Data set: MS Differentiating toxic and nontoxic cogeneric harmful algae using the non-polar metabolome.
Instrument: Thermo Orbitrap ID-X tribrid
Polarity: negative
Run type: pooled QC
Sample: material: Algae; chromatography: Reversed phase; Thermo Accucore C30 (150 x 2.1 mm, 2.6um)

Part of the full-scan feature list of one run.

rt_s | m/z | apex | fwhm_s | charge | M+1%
237 | 1780.146 | 1.5e5 | 3 | 1 | 108
237 | 231.932 | 1.4e5 | 7 | - | -
237 | 1655.057 | 1.2e5 | 3 | - | -
237 | 788.545 | 1.2e5 | 4 | - | -
238 | 883.519 | 8.1e5 | 5 | 1 | 51
238 | 996.657 | 3.9e5 | 4 | 1 | 69
238 | 876.576 | 2.4e5 | 4 | 1 | 54
238 | 745.541 | 2.1e5 | 4 | - | -
238 | 850.561 | 2.0e5 | 4 | 1 | 60
238 | 915.457 | 1.9e5 | 4 | 1 | 69
238 | 1124.668 | 1.4e5 | 4 | - | -
239 | 1001.565 | 4.2e5 | 9 | 1 | 69
239 | 1239.971 | 4.1e5 | 3 | 1 | 83
239 | 1040.901 | 3.0e5 | 3 | 1 | 58
239 | 597.452 | 2.4e5 | 3 | - | -
239 | 772.513 | 2.2e5 | 4 | 1 | 37
239 | 1567.092 | 2.0e5 | 2 | 1 | 79
239 | 978.605 | 1.8e5 | 5 | - | -
239 | 651.484 | 1.7e5 | 3 | 1 | 64
239 | 705.531 | 1.5e5 | 6 | - | -
239 | 786.530 | 1.4e5 | 5 | 1 | 45
239 | 501.396 | 6.0e5 | 4 | 1 | 38
239 | 1066.917 | 2.4e5 | 3 | 1 | 65
239 | 883.848 | 2.2e5 | 3 | 1 | 77
239 | 771.522 | 1.7e5 | 6 | - | -
239 | 697.526 | 1.4e5 | 7 | - | -
239 | 681.473 | 1.2e5 | 5 | - | -
240 | 717.495 | 6.4e5 | 4 | 1 | 40
240 | 909.580 | 6.0e5 | 5 | 1 | 50
240 | 383.353 | 2.4e5 | 4 | 1 | 20
240 | 790.561 | 2.3e5 | 4 | - | -
240 | 486.428 | 1.8e5 | 4 | - | -
240 | 159.975 | 1.8e5 | 4 | - | -
240 | 784.574 | 1.7e5 | 3 | 1 | 59
241 | 725.481 | 3.7e5 | 4 | 1 | 56
241 | 1173.714 | 3.3e5 | 4 | 1 | 71
241 | 715.500 | 2.7e5 | 6 | 1 | 49
241 | 1054.917 | 2.5e5 | 3 | 1 | 64
241 | 712.492 | 2.5e5 | 5 | 1 | 42
241 | 700.492 | 1.2e5 | 4 | - | -
241 | 607.567 | 4.9e5 | 5 | - | -
241 | 985.519 | 4.2e5 | 4 | 1 | 78
241 | 835.569 | 3.4e5 | 6 | 1 | 42
241 | 648.453 | 2.7e5 | 4 | - | -
241 | 655.515 | 2.4e5 | 4 | - | -
241 | 537.426 | 2.3e5 | 4 | - | -
241 | 668.493 | 2.2e5 | 5 | - | -
241 | 623.536 | 2.1e5 | 4 | 1 | 40
241 | 699.465 | 2.0e5 | 5 | 1 | 56
241 | 949.570 | 1.8e5 | 4 | 1 | 84
242 | 971.554 | 6.8e5 | 3 | 1 | 66
242 | 314.078 | 3.2e5 | 5 | - | -
242 | 889.578 | 3.0e5 | 4 | 1 | 46
242 | 911.482 | 2.8e5 | 4 | 1 | 76
242 | 850.535 | 2.0e5 | 3 | - | -
242 | 166.040 | 1.4e5 | 4 | - | -
242 | 308.998 | 1.4e5 | 6 | - | -
242 | 705.542 | 1.3e5 | 3 | 1 | 56
242 | 223.029 | 5.8e5 | 5 | - | -
242 | 387.097 | 5.6e5 | 4 | 1 | 33
242 | 1080.933 | 4.1e5 | 3 | 1 | 73
242 | 1139.231 | 2.4e5 | 4 | 1 | 109
242 | 1003.584 | 1.2e5 | 2 | - | -
243 | 816.576 | 3.0e5 | 5 | 1 | 66
243 | 1093.241 | 2.2e5 | 4 | 1 | 99
243 | 1015.225 | 2.1e5 | 4 | 1 | 91
243 | 240.060 | 1.7e5 | 5 | - | -
243 | 893.546 | 1.2e5 | 4 | - | -
244 | 1684.113 | 1.5e5 | 3 | 1 | 106
244 | 798.573 | 4.9e5 | 4 | 1 | 47
244 | 1616.111 | 3.0e5 | 4 | 1 | 99
244 | 876.551 | 2.9e5 | 5 | 1 | 55
244 | 561.419 | 1.8e5 | 3 | - | -
244 | 1452.017 | 1.6e5 | 3 | - | -
244 | 1221.783 | 1.3e5 | 3 | 1 | 60
245 | 1030.522 | 1.3e5 | 5 | 1 | 60
246 | 1593.110 | 3.0e5 | 5 | 1 | 103
246 | 1041.545 | 2.8e5 | 7 | 1 | 61
246 | 1155.930 | 2.0e5 | 3 | - | -
246 | 1610.019 | 1.6e5 | 3 | 1 | 90
246 | 637.577 | 3.6e5 | 18 | 1 | 47
246 | 797.516 | 3.3e5 | 5 | 1 | 32
246 | 651.593 | 2.6e5 | 7 | - | -
246 | 199.805 | 2.6e5 | 4 | - | -
246 | 734.505 | 2.4e5 | 2 | - | -
246 | 1015.530 | 2.4e5 | 4 | - | -
246 | 173.435 | 1.9e5 | 7 | - | -
246 | 882.559 | 1.5e5 | 3 | 1 | 60
247 | 495.454 | 7.0e5 | 4 | 1 | 34
247 | 619.567 | 6.3e5 | 7 | 1 | 52
247 | 197.808 | 5.4e5 | 4 | - | -
247 | 586.483 | 5.2e5 | 2 | 1 | 41
247 | 195.811 | 4.0e5 | 5 | - | -
247 | 971.503 | 4.0e5 | 4 | 1 | 77
247 | 653.511 | 3.9e5 | 4 | 1 | 47
247 | 675.484 | 3.8e5 | 5 | 1 | 32
247 | 621.582 | 3.6e5 | 9 | 1 | 41
247 | 902.567 | 3.0e5 | 6 | 1 | 52
247 | 521.459 | 2.8e5 | 6 | 1 | 37
247 | 873.537 | 2.7e5 | 4 | 1 | 67
247 | 649.577 | 2.7e5 | 5 | 1 | 44
247 | 608.570 | 2.4e5 | 20 | - | -
247 | 565.520 | 2.2e5 | 5 | - | -
247 | 465.432 | 1.7e5 | 6 | - | -
247 | 664.597 | 1.6e5 | 6 | - | -
247 | 675.465 | 1.6e5 | 3 | - | -
247 | 591.535 | 1.3e5 | 4 | - | -
247 | 679.588 | 1.3e5 | 7 | 1 | 43
247 | 1531.086 | 1.3e5 | 4 | 1 | 85
247 | 925.620 | 1.3e5 | 5 | 1 | 69
247 | 768.535 | 1.3e5 | 6 | - | -
247 | 637.541 | 1.2e5 | 6 | - | -
247 | 405.071 | 1.2e5 | 7 | - | -
247 | 1417.982 | 4.1e5 | 3 | 1 | 91
247 | 714.531 | 4.0e5 | 4 | 1 | 51
247 | 745.526 | 3.0e5 | 5 | 1 | 44
247 | 516.428 | 1.8e5 | 4 | - | -
247 | 605.551 | 1.7e5 | 6 | - | -
247 | 693.604 | 1.5e5 | 15 | - | -
247 | 991.581 | 1.4e5 | 6 | 1 | 63
247 | 1036.526 | 1.4e5 | 3 | - | -
247 | 929.490 | 1.4e5 | 5 | 1 | 50
247 | 827.547 | 1.3e5 | 3 | - | -
248 | 752.500 | 1.2e5 | 3 | - | -
248 | 721.460 | 2.6e5 | 5 | 1 | 53
248 | 622.460 | 2.1e5 | 4 | 1 | 45
248 | 721.635 | 1.8e5 | 11 | 1 | 55
248 | 1059.592 | 1.2e5 | 5 | 1 | 85
248 | 170.833 | 1.2e5 | 7 | - | -
249 | 1034.525 | 6.7e5 | 4 | 1 | 72
249 | 759.518 | 4.2e5 | 8 | - | -
249 | 1571.055 | 3.7e5 | 3 | 1 | 88
249 | 845.467 | 2.6e5 | 6 | 1 | 60
249 | 702.531 | 2.1e5 | 6 | 1 | 38
249 | 887.518 | 2.0e5 | 4 | 1 | 45
249 | 719.620 | 1.2e5 | 6 | - | -
249 | 825.546 | 3.7e5 | 4 | - | -
249 | 776.532 | 2.8e5 | 4 | 1 | 44
249 | 746.467 | 2.0e5 | 3 | - | -
249 | 909.527 | 1.5e5 | 3 | 1 | 55
249 | 707.619 | 1.4e5 | 14 | - | -
249 | 551.542 | 1.3e5 | 13 | - | -
250 | 858.610 | 3.9e5 | 4 | 1 | 55
250 | 889.549 | 3.6e5 | 4 | 1 | 51
250 | 812.509 | 2.8e5 | 4 | 1 | 51
250 | 936.515 | 2.2e5 | 4 | 1 | 69
250 | 1600.078 | 2.0e5 | 3 | 1 | 117
250 | 1597.070 | 1.4e5 | 4 | 1 | 112
250 | 890.525 | 5.1e5 | 4 | 1 | 51
250 | 825.494 | 4.6e5 | 4 | 1 | 42
250 | 845.545 | 4.4e5 | 4 | 1 | 39
250 | 701.488 | 2.9e5 | 4 | - | -
251 | 762.508 | 1.9e5 | 5 | - | -
251 | 469.030 | 1.5e5 | 13 | - | -
251 | 226.995 | 1.5e5 | 4 | - | -
251 | 487.020 | 1.4e5 | 10 | - | -
251 | 700.477 | 1.3e5 | 6 | - | -
252 | 779.504 | 5.8e5 | 4 | 1 | 46
252 | 1175.271 | 1.7e5 | 4 | 1 | 99
252 | 847.558 | 5.3e5 | 4 | 1 | 54
253 | 838.569 | 5.3e5 | 4 | 1 | 44
253 | 870.610 | 3.6e5 | 4 | 1 | 54
253 | 574.482 | 2.4e5 | 3 | - | -
253 | 870.593 | 2.0e5 | 4 | 1 | 63
253 | 861.560 | 1.5e5 | 6 | 1 | 63
253 | 662.476 | 1.5e5 | 5 | - | -
253 | 813.490 | 1.3e5 | 4 | - | -
253 | 804.509 | 1.3e5 | 4 | - | -
253 | 961.611 | 2.0e5 | 4 | 1 | 61
253 | 758.519 | 1.7e5 | 4 | - | -
253 | 800.545 | 1.7e5 | 3 | 1 | 50
253 | 849.585 | 1.4e5 | 5 | 1 | 44
254 | 701.480 | 7.8e5 | 4 | 1 | 48
254 | 878.561 | 4.4e5 | 4 | 1 | 42
254 | 734.467 | 4.1e5 | 4 | 1 | 43
254 | 610.460 | 3.8e5 | 4 | 1 | 42
254 | 724.573 | 3.6e5 | 4 | 1 | 54
254 | 728.519 | 1.6e5 | 5 | - | -
254 | 743.532 | 1.6e5 | 7 | 1 | 56
254 | 764.568 | 1.6e5 | 3 | - | -
254 | 908.611 | 1.5e5 | 4 | 1 | 73
254 | 574.484 | 7.3e5 | 3 | 1 | 33
254 | 767.532 | 2.2e5 | 6 | - | -
254 | 551.533 | 1.3e5 | 9 | - | -
255 | 832.616 | 7.6e5 | 4 | 1 | 51
255 | 527.412 | 5.5e5 | 7 | 1 | 35
255 | 535.474 | 3.2e5 | 7 | 1 | 53
255 | 1001.565 | 3.0e5 | 5 | 1 | 81
255 | 945.577 | 3.0e5 | 4 | 1 | 68
255 | 917.544 | 2.7e5 | 5 | 1 | 71
255 | 495.454 | 2.7e5 | 4 | 1 | 42
255 | 1015.529 | 2.6e5 | 6 | 1 | 77
255 | 700.484 | 1.7e5 | 4 | - | -
255 | 771.518 | 1.5e5 | 6 | - | -
255 | 593.515 | 1.2e5 | 9 | - | -
255 | 779.604 | 1.2e5 | 4 | - | -
255 | 963.586 | 1.2e5 | 4 | - | -
255 | 821.467 | 4.3e5 | 5 | 1 | 58
255 | 495.443 | 4.2e5 | 6 | 1 | 35
255 | 697.460 | 4.0e5 | 4 | 1 | 59
255 | 623.536 | 3.9e5 | 5 | 1 | 50
255 | 674.468 | 3.8e5 | 5 | - | -
255 | 727.516 | 3.2e5 | 7 | - | -
255 | 760.513 | 3.1e5 | 4 | 1 | 41
255 | 465.432 | 2.4e5 | 4 | 1 | 34
255 | 758.579 | 1.5e5 | 8 | 1 | 60
255 | 711.484 | 1.4e5 | 5 | - | -
255 | 828.621 | 1.3e5 | 4 | - | -
255 | 631.458 | 1.3e5 | 4 | - | -
256 | 1369.981 | 6.9e5 | 3 | 1 | 101
256 | 789.511 | 2.0e5 | 3 | 1 | 49
256 | 933.517 | 1.2e5 | 4 | - | -
256 | 749.630 | 1.2e5 | 11 | - | -
257 | 630.477 | 8.1e5 | 4 | 1 | 42
257 | 563.540 | 6.9e5 | 5 | 1 | 42
257 | 787.514 | 6.0e5 | 4 | - | -
257 | 1057.576 | 4.1e5 | 5 | 1 | 98
257 | 911.520 | 3.2e5 | 4 | 1 | 63
257 | 383.353 | 3.1e5 | 8 | - | -
257 | 999.534 | 2.6e5 | 4 | 1 | 74
257 | 949.620 | 2.6e5 | 4 | 1 | 74
257 | 819.484 | 2.3e5 | 4 | 1 | 39
257 | 565.556 | 2.3e5 | 6 | 1 | 45
257 | 969.524 | 2.0e5 | 5 | 1 | 65
257 | 1287.733 | 4.8e5 | 6 | 1 | 64
257 | 600.499 | 3.3e5 | 7 | 1 | 47
257 | 1397.974 | 2.3e5 | 4 | 1 | 63
257 | 714.493 | 2.2e5 | 9 | 1 | 50
257 | 633.582 | 1.9e5 | 16 | 1 | 56
257 | 922.551 | 1.7e5 | 3 | 1 | 70
257 | 810.538 | 1.7e5 | 4 | - | -
257 | 1550.087 | 1.4e5 | 3 | 1 | 74
257 | 733.635 | 1.3e5 | 4 | - | -
257 | 627.484 | 1.2e5 | 3 | 1 | 63
258 | 1041.545 | 6.1e5 | 8 | 1 | 76
258 | 806.542 | 3.6e5 | 4 | 1 | 43
258 | 467.448 | 2.0e5 | 9 | - | -
258 | 760.482 | 1.9e5 | 7 | 1 | 52
258 | 760.522 | 1.4e5 | 5 | - | -
258 | 1065.635 | 1.3e5 | 3 | - | -
258 | 1423.054 | 2.7e5 | 3 | 1 | 110
258 | 1333.001 | 2.6e5 | 3 | 1 | 68
258 | 636.476 | 1.9e5 | 6 | - | -
258 | 530.431 | 1.5e5 | 7 | - | -
259 | 928.639 | 1.2e5 | 3 | - | -
259 | 714.508 | 5.1e5 | 5 | - | -
259 | 1342.025 | 3.4e5 | 4 | 1 | 93
259 | 1272.016 | 3.4e5 | 3 | 1 | 69
259 | 830.592 | 2.2e5 | 6 | 1 | 44
259 | 199.805 | 1.6e5 | 3 | - | -
260 | 649.552 | 7.7e5 | 7 | 1 | 54
260 | 197.808 | 3.2e5 | 3 | - | -
260 | 195.811 | 2.7e5 | 3 | - | -
260 | 1364.008 | 1.2e5 | 3 | - | -
260 | 299.099 | 4.4e5 | 18 | - | -
260 | 529.427 | 4.1e5 | 7 | - | -
260 | 806.483 | 1.9e5 | 5 | 1 | 70
260 | 890.567 | 1.2e5 | 4 | 1 | 50
260 | 927.636 | 1.2e5 | 5 | - | -
261 | 1383.016 | 6.7e5 | 3 | 1 | 91
261 | 679.490 | 6.4e5 | 4 | 1 | 39
261 | 823.558 | 3.3e5 | 4 | 1 | 57
261 | 715.511 | 2.1e5 | 6 | - | -
261 | 702.531 | 1.4e5 | 3 | - | -
261 | 172.830 | 1.3e5 | 6 | - | -
262 | 677.609 | 5.9e5 | 22 | 1 | 53
262 | 632.456 | 4.1e5 | 4 | 1 | 36
262 | 170.833 | 2.9e5 | 6 | - | -
262 | 168.836 | 1.8e5 | 6 | - | -
262 | 872.626 | 1.6e5 | 4 | 1 | 67
262 | 521.470 | 1.5e5 | 11 | - | -
262 | 713.492 | 1.5e5 | 7 | - | -
262 | 607.530 | 1.2e5 | 17 | - | -
262 | 675.568 | 7.5e5 | 5 | 1 | 32
262 | 743.532 | 6.3e5 | 6 | - | -
262 | 749.473 | 3.5e5 | 4 | 1 | 45
262 | 509.459 | 2.9e5 | 20 | - | -
262 | 549.490 | 2.5e5 | 8 | - | -
262 | 1498.007 | 2.2e5 | 3 | 1 | 123
262 | 313.079 | 2.2e5 | 8 | - | -
262 | 611.453 | 2.2e5 | 6 | 1 | 46
262 | 774.495 | 2.2e5 | 5 | 1 | 60
262 | 483.454 | 1.9e5 | 4 | - | -
262 | 633.485 | 1.6e5 | 3 | - | -
262 | 877.513 | 1.6e5 | 4 | 1 | 61
262 | 691.661 | 1.5e5 | 7 | - | -
262 | 777.661 | 1.4e5 | 28 | - | -
262 | 706.643 | 1.2e5 | 5 | - | -
262 | 468.451 | 1.2e5 | 7 | - | -
263 | 578.479 | 2.8e5 | 6 | 1 | 54
263 | 663.593 | 2.8e5 | 17 | - | -
263 | 869.500 | 2.5e5 | 4 | 1 | 50
263 | 781.547 | 2.2e5 | 5 | 1 | 62
263 | 852.584 | 2.0e5 | 4 | - | -
263 | 255.233 | 1.7e5 | 4 | - | -
263 | 703.515 | 1.2e5 | 6 | - | -
263 | 740.547 | 6.8e5 | 4 | 1 | 43
263 | 705.531 | 3.8e5 | 4 | 1 | 35
263 | 647.598 | 1.8e5 | 8 | 1 | 42
263 | 651.532 | 1.2e5 | 4 | - | -
263 | 916.583 | 1.2e5 | 3 | 1 | 64
264 | 744.535 | 3.1e5 | 5 | - | -
264 | 1347.959 | 1.7e5 | 4 | - | -
264 | 1011.498 | 1.7e5 | 4 | 1 | 43
264 | 367.264 | 1.6e5 | 7 | - | -
264 | 764.511 | 1.5e5 | 4 | - | -
264 | 797.558 | 1.2e5 | 4 | - | -
264 | 721.503 | 3.8e5 | 5 | 1 | 61
264 | 658.472 | 3.4e5 | 4 | - | -
264 | 1027.566 | 3.3e5 | 4 | 1 | 74
264 | 239.060 | 2.8e5 | 8 | - | -
264 | 981.487 | 1.9e5 | 5 | 1 | 94
264 | 1354.999 | 1.7e5 | 4 | 1 | 108
264 | 719.452 | 1.6e5 | 3 | 1 | 55
264 | 987.522 | 1.5e5 | 3 | - | -
264 | 564.463 | 1.5e5 | 3 | - | -
264 | 1260.017 | 1.4e5 | 9 | 1 | 86
265 | 479.448 | 1.8e5 | 18 | 1 | 43
265 | 614.498 | 1.6e5 | 7 | - | -
265 | 165.041 | 1.5e5 | 8 | - | -
265 | 223.029 | 1.3e5 | 8 | - | -
265 | 607.458 | 1.2e5 | 4 | - | -
265 | 650.468 | 7.9e5 | 4 | 1 | 22
265 | 660.501 | 6.5e5 | 4 | 1 | 45
265 | 750.488 | 5.8e5 | 7 | - | -
265 | 772.522 | 3.7e5 | 4 | - | -
265 | 1286.032 | 2.7e5 | 6 | - | -
265 | 997.519 | 2.6e5 | 3 | 1 | 56
265 | 1099.664 | 2.2e5 | 4 | 1 | 63
265 | 659.505 | 1.8e5 | 4 | - | -
265 | 642.490 | 1.6e5 | 4 | - | -
265 | 1184.997 | 1.3e5 | 2 | - | -
265 | 766.505 | 1.3e5 | 3 | - | -
266 | 1185.994 | 4.2e5 | 5 | 1 | 73
266 | 1007.612 | 3.3e5 | 6 | - | -
266 | 815.506 | 2.4e5 | 6 | 1 | 38
266 | 1118.934 | 2.3e5 | 5 | 1 | 78
266 | 537.490 | 1.3e5 | 8 | - | -
267 | 640.515 | 6.6e5 | 3 | 1 | 39
267 | 915.546 | 2.7e5 | 6 | 1 | 71
267 | 1043.561 | 2.5e5 | 4 | 1 | 55
267 | 345.104 | 2.1e5 | 24 | - | -
267 | 535.474 | 2.1e5 | 7 | - | -
267 | 677.547 | 3.3e5 | 8 | 1 | 44
267 | 746.488 | 2.9e5 | 7 | 1 | 43
267 | 1287.035 | 2.2e5 | 5 | 1 | 64
267 | 652.596 | 1.5e5 | 5 | - | -
267 | 724.402 | 1.3e5 | 3 | - | -
268 | 688.425 | 3.4e5 | 3 | - | -
268 | 689.511 | 2.6e5 | 7 | 1 | 43
268 | 1039.596 | 2.1e5 | 4 | - | -
268 | 689.547 | 1.9e5 | 4 | - | -
268 | 1576.094 | 1.6e5 | 3 | - | -
268 | 1486.041 | 1.2e5 | 4 | 1 | 96
268 | 728.514 | 1.2e5 | 3 | - | -
268 | 798.537 | 8.0e5 | 6 | 1 | 46
268 | 173.435 | 2.1e5 | 4 | - | -
268 | 1548.076 | 1.9e5 | 2 | 1 | 72
268 | 909.509 | 1.9e5 | 5 | - | -
268 | 755.531 | 1.8e5 | 5 | - | -
268 | 706.435 | 1.7e5 | 4 | - | -
268 | 630.487 | 1.6e5 | 3 | - | -
268 | 1017.650 | 1.4e5 | 6 | - | -
268 | 1371.029 | 1.4e5 | 4 | 1 | 106
269 | 841.521 | 6.5e5 | 6 | 1 | 54
269 | 1125.680 | 4.2e5 | 5 | 1 | 66
269 | 837.529 | 3.4e5 | 4 | 1 | 52
269 | 1213.984 | 3.0e5 | 3 | 1 | 101
269 | 769.548 | 2.7e5 | 5 | 1 | 47
269 | 1008.616 | 1.8e5 | 7 | - | -
269 | 902.567 | 1.8e5 | 4 | - | -
269 | 731.522 | 1.6e5 | 7 | - | -
269 | 170.833 | 1.5e5 | 3 | - | -
269 | 830.592 | 1.2e5 | 6 | - | -
269 | 529.281 | 1.2e5 | 3 | - | -
269 | 439.252 | 6.5e5 | 3 | 1 | 24
269 | 485.274 | 4.0e5 | 3 | - | -
269 | 1080.634 | 2.2e5 | 3 | 1 | 69
269 | 793.514 | 1.7e5 | 4 | - | -
269 | 819.530 | 1.5e5 | 2 | - | -
269 | 863.533 | 1.2e5 | 3 | - | -
269 | 864.548 | 1.2e5 | 3 | - | -
270 | 703.563 | 4.4e5 | 5 | 1 | 70
270 | 963.586 | 3.5e5 | 4 | 1 | 61
270 | 928.835 | 1.7e5 | 3 | 1 | 71
270 | 991.634 | 1.6e5 | 5 | 1 | 80
270 | 997.627 | 1.5e5 | 4 | - | -
270 | 731.558 | 1.4e5 | 3 | - | -
270 | 967.634 | 1.3e5 | 6 | 1 | 89
270 | 799.530 | 1.3e5 | 4 | - | -
270 | 750.527 | 1.2e5 | 7 | - | -
270 | 1155.987 | 4.5e5 | 3 | 1 | 60
270 | 505.351 | 4.3e5 | 2 | - | -
270 | 649.614 | 3.6e5 | 5 | 1 | 38
270 | 771.451 | 3.1e5 | 3 | 1 | 73
270 | 691.563 | 2.9e5 | 5 | 1 | 54
270 | 735.651 | 2.8e5 | 8 | 1 | 37
270 | 159.975 | 2.3e5 | 6 | - | -
270 | 523.359 | 2.0e5 | 3 | - | -
270 | 530.431 | 1.9e5 | 6 | - | -
